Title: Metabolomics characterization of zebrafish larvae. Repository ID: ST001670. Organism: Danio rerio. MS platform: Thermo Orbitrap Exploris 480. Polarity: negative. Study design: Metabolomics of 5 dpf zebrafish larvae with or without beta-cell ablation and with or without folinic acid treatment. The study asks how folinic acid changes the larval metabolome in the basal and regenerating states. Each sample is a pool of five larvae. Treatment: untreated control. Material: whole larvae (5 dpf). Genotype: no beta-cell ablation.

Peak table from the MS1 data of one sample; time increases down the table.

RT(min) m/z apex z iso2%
9.20 518.909 1.6e5 - -
9.20 454.899 1.3e5 - -
9.20 409.915 9.1e4 - -
9.20 717.821 8.8e4 - -
9.20 771.775 7.9e4 - -
9.21 93.021 2.1e5 - -
9.21 223.937 8.7e4 - -
9.21 146.035 7.5e4 - -
9.23 121.016 1.1e5 - -
9.24 394.895 3.1e5 - -
9.24 80.002 1.2e5 - -
9.25 390.901 1.2e5 - -
9.25 141.979 8.2e4 - -
9.26 396.971 8.9e4 - -
9.26 772.770 8.2e4 - -
9.26 293.919 7.5e4 - -
9.27 114.980 1.5e5 - -
9.27 490.857 6.8e4 - -
9.28 157.006 1.3e5 - -
9.28 157.007 7.3e4 - -
9.29 158.970 1.6e5 - -
9.30 294.903 1.2e5 - -
9.34 102.020 1.0e5 - -
9.35 392.880 1.0e5 - -
9.35 180.931 7.5e4 - -
9.36 96.970 6.4e5 - -
9.36 187.002 2.0e5 - -
9.37 112.986 2.1e5 - -
9.37 134.047 8.9e4 - -
9.38 420.932 3.5e5 - -
9.38 308.940 1.4e5 - -
9.38 378.922 9.1e4 - -
9.38 422.930 9.0e4 - -
9.38 490.915 8.0e4 - -
9.38 476.899 6.6e4 - -
9.38 435.952 6.4e4 - -
9.39 322.955 7.3e5 1 14
9.39 109.986 6.4e5 - -
9.39 294.960 1.9e5 - -
9.39 392.937 1.8e5 - -
